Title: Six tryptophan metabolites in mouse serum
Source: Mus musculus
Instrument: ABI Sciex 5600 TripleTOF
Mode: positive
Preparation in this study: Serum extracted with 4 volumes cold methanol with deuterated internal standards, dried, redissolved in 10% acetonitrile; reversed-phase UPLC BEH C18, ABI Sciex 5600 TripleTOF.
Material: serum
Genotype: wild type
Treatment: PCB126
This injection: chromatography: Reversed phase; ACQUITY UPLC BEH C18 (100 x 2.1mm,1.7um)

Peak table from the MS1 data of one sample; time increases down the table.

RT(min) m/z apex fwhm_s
12.44 495.3120 2.7e2 21
12.44 225.1860 1.6e2 14
12.47 368.2771 1.7e3 10
12.47 356.2792 6.1e2 26
12.47 600.4001 6.1e2 38
12.47 393.2955 5.1e2 40
12.47 295.1525 3.4e2 19
12.47 409.2201 3.2e2 31
12.47 191.1290 2.9e2 62
12.47 407.2409 2.3e2 14
12.47 419.3122 2.1e2 12
12.47 385.1867 2.1e2 26
12.47 580.4230 2.0e2 33
12.51 524.3068 9.0e2 24
12.51 413.2651 4.2e2 67
12.55 237.1492 1.6e3 10
12.55 623.3188 7.8e2 48
12.55 533.3275 3.7e2 17
12.55 373.1870 3.7e2 43
12.55 184.0582 3.1e2 71
12.55 345.1465 3.1e2 29
12.55 339.1804 2.5e2 21
12.59 457.3322 1.6e3 24
12.59 285.1314 1.0e3 121
12.59 337.2002 9.3e2 12
12.59 327.1783 8.8e2 14
12.59 391.2526 8.4e2 12
12.59 199.0944 8.2e2 83
12.59 409.2802 7.9e2 40
12.59 484.3502 7.0e2 45
12.59 281.1395 7.0e2 26
12.59 486.2385 6.7e2 10
12.59 415.2281 6.6e2 29
12.59 439.3179 6.2e2 21
12.59 445.2792 5.9e2 26
12.59 591.3710 5.6e2 17
12.59 510.3211 5.3e2 14
12.59 573.3008 5.2e2 21
12.59 293.1731 4.4e2 36
12.59 140.0678 4.3e2 57
12.59 569.3886 4.2e2 19
12.59 299.1833 4.1e2 57
12.59 498.3256 3.8e2 21
12.59 586.4173 3.6e2 29
12.59 199.1695 3.4e2 12
12.59 179.1068 3.2e2 33
12.59 345.1894 3.0e2 29
12.59 605.3851 2.9e2 33
12.59 434.2369 2.9e2 21
12.59 297.2064 2.3e2 14
12.63 476.2788 1.8e3 7
12.63 309.2061 8.7e2 38
12.63 447.2944 8.2e2 36
12.63 293.2020 6.7e2 12
12.63 503.3279 6.6e2 31
12.63 279.1580 6.3e2 36
12.63 595.2835 5.0e2 12
12.63 455.3141 4.5e2 57
12.63 316.1826 3.8e2 36
12.63 427.2100 2.9e2 19
12.63 341.2325 1.9e2 14
12.67 351.2160 1.4e3 24
12.67 325.1991 9.4e2 19
12.67 285.2062 9.1e2 10
12.67 353.2295 7.8e2 12
12.67 263.1628 5.3e2 69
12.67 369.3110 5.0e2 14
12.67 390.2560 5.0e2 19
12.67 323.1840 4.9e2 55
12.71 579.4220 8.2e2 31
12.71 358.2968 5.0e2 12
12.75 471.3477 1.5e3 19
12.75 251.1274 1.5e3 14
12.75 327.2161 9.3e2 17
12.75 369.2255 6.9e2 59
12.75 453.3361 6.4e2 17
12.75 394.2946 6.4e2 21
12.75 333.1681 5.9e2 29
12.75 412.2961 5.8e2 26
12.75 512.3452 5.0e2 26
12.75 269.2483 4.3e2 40
12.75 384.2971 4.1e2 33
12.75 211.1325 3.9e2 67
12.75 535.3252 3.2e2 21
12.75 337.1071 1.6e2 19
12.79 327.0079 1.6e3 7
12.79 311.1853 1.6e3 12
12.79 329.0052 1.5e3 7
12.79 337.2289 9.5e2 19
12.79 393.2321 9.2e2 36
12.79 305.1750 8.8e2 17
12.79 265.1792 6.4e2 52
12.79 335.1262 6.2e2 55
12.79 241.1051 6.1e2 102
12.79 497.3405 5.5e2 33
12.79 223.1696 4.7e2 33
12.79 556.3701 3.6e2 14
12.79 540.4479 2.9e2 12
12.79 136.1122 2.8e2 50
12.79 239.0893 2.6e2 19
12.83 555.2910 5.2e2 26
12.83 319.1887 4.0e2 31
12.83 297.1382 3.9e2 26
12.83 283.1872 3.2e2 48
12.83 413.3049 3.1e2 17
12.83 363.2147 2.8e2 24
12.83 498.3627 2.8e2 14
12.83 335.1852 2.7e2 33
12.83 194.1188 2.6e2 48
12.87 235.1692 7.5e2 31
12.87 399.1978 5.2e2 24
12.87 561.3386 3.7e2 12
12.87 558.4221 3.6e2 31
12.87 383.2408 2.8e2 19
12.87 482.3361 2.8e2 21
12.91 493.1956 1.4e3 7
12.91 540.3684 1.4e3 10
12.91 359.2051 9.3e2 124
12.91 583.3247 6.9e2 50
12.91 490.3052 6.7e2 36
12.91 469.2921 6.2e2 7
12.91 510.3187 4.7e2 19
12.91 382.2759 4.2e2 33
12.91 243.8844 4.0e2 45
12.91 521.3470 3.4e2 19
12.91 341.1630 3.2e2 21
12.95 236.1635 1.2e3 21
12.95 476.3062 9.5e2 26
12.95 481.2831 8.8e2 14
12.95 628.4269 6.6e2 31
12.95 562.3497 6.2e2 17
12.95 459.2569 6.1e2 33
12.95 539.3472 5.6e2 33
12.95 347.1823 5.3e2 21
12.95 524.2807 5.0e2 19
12.95 440.3206 4.7e2 40
12.95 427.3084 4.5e2 24
12.95 509.3292 4.3e2 26
12.95 249.1474 3.7e2 45
12.95 496.4211 3.5e2 29
12.95 115.9637 3.4e2 71
12.95 369.2678 3.3e2 21
12.95 436.3299 3.0e2 17
12.95 225.1474 3.0e2 17
12.95 99.9683 2.8e2 45
12.99 469.3294 1.7e3 19
12.99 243.1204 9.6e2 83
12.99 705.5539 7.0e2 55
12.99 193.1586 6.3e2 33
12.99 162.0761 5.8e2 138
12.99 442.3365 5.8e2 14
12.99 173.1319 5.8e2 21
12.99 498.3286 5.0e2 14
12.99 429.2456 4.7e2 36
12.99 355.2476 4.3e2 19
12.99 570.3879 4.0e2 57
12.99 415.3196 3.8e2 26
12.99 251.1628 3.5e2 19
12.99 274.1702 3.4e2 33
13.03 424.2836 1.8e3 19
13.03 244.1907 1.7e3 21
13.03 209.1539 1.3e3 26
13.03 368.3159 1.1e3 21
13.03 191.1425 9.3e2 19
13.03 511.3451 5.9e2 67
13.03 793.6310 4.8e2 17
13.03 431.3169 4.6e2 14
13.03 487.3431 4.5e2 33
13.03 542.2888 4.5e2 12
13.03 606.3179 4.1e2 21
13.03 163.1486 3.2e2 12
13.07 266.1732 1.6e3 19
13.07 295.1909 1.5e3 12
13.07 208.1696 1.3e3 19
13.07 256.2277 1.0e3 10
13.07 211.1693 7.6e2 29
13.07 198.1852 6.7e2 19
13.07 287.1534 5.2e2 19
13.07 450.3257 3.9e2 14
13.07 173.0786 3.5e2 59
13.07 175.1480 2.8e2 17
13.11 455.1707 9.5e2 12
13.11 317.1729 7.1e2 17
13.11 277.1794 7.0e2 24
13.11 221.1738 6.0e2 21
13.11 181.1588 5.9e2 29
13.11 225.1855 3.0e2 31
13.15 546.3202 1.8e3 14
13.15 399.3291 1.7e3 7
13.15 279.2320 1.6e3 14
13.15 387.2371 1.4e3 21
13.15 301.1629 1.4e3 93
13.15 488.3028 1.3e3 43
13.15 309.2269 1.1e3 21
13.15 560.3353 8.7e2 43
13.15 295.1870 8.2e2 21
13.15 299.1480 7.4e2 52
13.15 388.2516 6.3e2 31
13.15 623.3183 6.2e2 21
13.15 673.5263 5.7e2 24
13.15 319.1592 5.6e2 31
13.15 525.3145 4.3e2 55
13.15 440.2876 3.9e2 14
13.15 213.1844 3.9e2 10
13.15 128.9604 3.9e2 17
13.15 97.9996 3.6e2 24
13.19 472.3447 1.0e3 12
13.19 483.3536 7.8e2 31
13.19 531.2617 7.2e2 24
13.19 443.3373 6.6e2 45
13.19 313.2372 5.9e2 29
13.19 354.2456 5.9e2 67
13.19 448.2970 5.2e2 10
13.19 233.1535 4.7e2 21
13.19 197.0787 4.5e2 86
13.19 227.0894 3.8e2 138
13.23 179.1437 9.5e2 12
13.23 386.3270 9.4e2 10
13.23 426.3086 7.9e2 62
13.23 249.1824 6.4e2 29
13.23 479.2951 3.1e2 33
13.27 279.0949 3.4e2 21
13.31 367.2689 1.1e3 95
13.31 143.9588 8.4e2 62
13.31 291.1942 7.9e2 45
13.31 368.2678 7.3e2 48
13.31 558.4206 7.3e2 12
13.31 98.9610 6.9e2 69
13.31 495.3188 6.7e2 19
13.31 553.3638 6.1e2 29
13.31 211.1334 5.2e2 24
13.31 150.1275 4.0e2 52
13.35 491.3068 1.6e3 10
13.35 332.2721 1.5e3 12
13.35 509.2801 1.2e3 40
13.35 504.3245 1.2e3 38
13.35 385.2333 1.2e3 12
13.35 353.2297 1.2e3 14
13.35 149.0597 1.0e3 10
13.35 126.9622 1.0e3 93
13.35 700.4255 8.6e2 12
13.35 307.1894 7.5e2 50
13.35 450.2630 6.1e2 10
13.35 429.2454 5.2e2 17
13.35 322.2432 4.9e2 14
13.35 136.1121 3.9e2 10
13.35 145.9544 3.6e2 57
13.35 100.9564 3.1e2 59
13.39 257.1749 1.5e3 17
13.39 355.2472 7.4e2 14
13.39 335.1284 7.1e2 10
13.39 454.3035 7.0e2 48
13.39 369.2625 6.7e2 24
13.39 345.2104 6.3e2 17
13.39 323.2207 5.2e2 33
13.39 377.3428 5.2e2 21
13.39 85.9406 3.5e2 59
13.39 385.2945 3.1e2 17
13.43 363.1834 1.5e3 14
13.43 289.2538 8.7e2 17
13.43 359.2589 6.8e2 12
13.46 321.2413 1.0e3 33
13.46 419.2347 9.9e2 21
13.46 493.3539 8.1e2 12
13.46 311.2219 7.8e2 36
13.46 321.2045 6.6e2 57
13.50 427.3140 8.1e2 14
13.54 104.1063 1.2e3 31
13.54 348.2021 1.2e3 78
13.54 514.2916 1.1e3 21
13.54 425.3110 8.8e2 43
13.54 511.3489 7.7e2 31
13.54 283.2637 6.0e2 43
13.58 278.6392 1.8e3 12
13.58 480.3064 1.8e3 17
13.58 389.2515 1.7e3 93
13.58 569.3856 1.5e3 17
13.58 369.3514 1.4e3 24
13.58 544.3848 1.4e3 10
13.58 588.4123 1.3e3 10
13.58 401.2167 1.2e3 93
13.58 343.1747 1.1e3 93
13.58 338.3431 1.1e3 21
13.58 335.2204 1.1e3 62
13.58 442.3385 9.6e2 21
13.58 542.3895 8.9e2 17
13.58 432.2765 8.8e2 26
13.58 317.2102 6.9e2 21
13.58 108.0805 6.9e2 81
13.58 84.9946 6.9e2 48
13.58 533.3318 5.6e2 14
13.62 281.1734 1.1e3 14
13.62 467.3222 1.1e3 50
13.62 319.2248 1.0e3 36
13.62 616.4627 9.6e2 12
13.62 281.2469 8.2e2 29
13.62 368.2644 7.0e2 26
13.62 182.9616 5.8e2 67
13.66 484.3484 8.9e2 29
13.66 627.4255 6.6e2 29
13.66 217.1051 5.0e2 93
13.74 353.1565 1.4e3 17
13.74 257.1363 1.3e3 102
13.78 456.3319 1.6e3 10
13.78 595.9219 1.6e3 12
13.82 521.1986 1.8e3 12
13.94 649.4438 9.3e2 17
13.98 800.9808 1.5e3 17
14.02 436.2582 1.4e3 14
14.02 301.1615 1.3e3 21
14.06 935.5308 1.8e3 21
14.06 83.9960 1.7e3 19
14.06 334.3121 1.6e3 26
14.06 331.2098 1.5e3 19
14.06 126.9617 1.4e3 19
14.10 279.2328 1.8e3 21
14.18 409.2821 1.2e3 52
14.18 397.1900 1.1e3 19
14.18 296.1487 1.0e3 24
14.22 359.2037 1.5e3 10
14.34 309.2271 7.4e2 21
14.53 718.4251 1.6e3 26
14.57 313.1646 1.8e3 14
14.57 352.1942 1.3e3 10
14.57 307.2652 1.2e3 10
14.57 847.5560 1.1e3 19
14.65 288.1420 1.4e3 12
14.65 409.2773 1.3e3 24
14.65 797.9816 1.3e3 33
14.69 571.3489 1.8e3 17
14.69 624.2802 1.7e3 14
14.69 578.2718 1.7e3 12
14.73 361.2709 1.7e3 21
14.73 413.2658 1.3e3 19
14.73 355.1950 1.1e3 17
14.73 614.2536 1.1e3 19
14.77 104.1061 1.8e3 7
14.77 434.2191 9.9e2 12
14.77 450.2961 6.2e2 24
14.81 621.3892 1.8e3 17
14.81 228.1948 1.4e3 29
14.81 297.2407 1.1e3 14
14.81 638.4546 9.8e2 14
14.81 616.9446 7.7e2 14
14.81 350.7761 7.3e2 12
14.85 698.3987 1.5e3 14
14.85 588.3979 1.3e3 12
14.85 317.3039 1.1e3 10
14.85 184.9846 6.3e2 52
14.85 401.2125 6.0e2 17
14.89 739.5337 1.5e3 17
14.89 581.3624 1.2e3 12
14.89 517.2986 1.0e3 21
14.89 392.3122 6.7e2 10
14.89 274.2738 5.8e2 38
14.89 712.0069 4.9e2 17
14.89 455.3076 4.1e2 12
14.93 744.4437 7.4e2 17
14.93 692.4729 5.6e2 19
14.97 605.3834 1.9e3 12
14.97 654.4328 1.4e3 17
14.97 331.2078 1.1e3 36
14.97 338.2184 5.7e2 38
15.01 350.2746 9.8e2 31
15.01 806.5542 8.4e2 31
15.01 348.2018 5.0e2 33
15.01 255.1200 4.6e2 40
15.01 505.3929 3.5e2 19
15.05 305.1535 1.6e3 12
15.05 349.2732 1.2e3 12
15.05 293.1973 1.2e3 36
15.05 466.3286 1.1e3 10
15.05 380.2554 1.0e3 62
15.05 689.4926 8.8e2 17
15.05 876.5234 8.1e2 24
15.05 596.9085 7.3e2 21
15.05 480.3359 6.2e2 21
15.05 332.2128 6.1e2 17
15.05 708.4406 6.0e2 21
15.05 480.2801 6.0e2 26
15.05 162.0758 5.8e2 43
15.05 796.5453 5.5e2 24
15.05 660.4210 5.4e2 14
15.05 329.1573 5.2e2 31
15.05 217.1048 4.6e2 40
15.05 100.9562 4.6e2 50
15.05 394.3529 3.7e2 19
15.09 612.2794 1.8e3 14
15.09 521.3437 1.5e3 17
15.09 285.1316 1.2e3 31
15.09 690.4347 1.0e3 12
15.09 647.4067 9.8e2 14
15.09 578.3327 9.0e2 14
15.09 572.4180 8.9e2 17
15.09 502.3488 8.8e2 12
15.09 650.4311 6.9e2 14
15.09 322.2428 5.7e2 17
15.09 199.0937 5.0e2 43
15.09 637.3045 4.6e2 17
15.09 746.4629 4.3e2 21
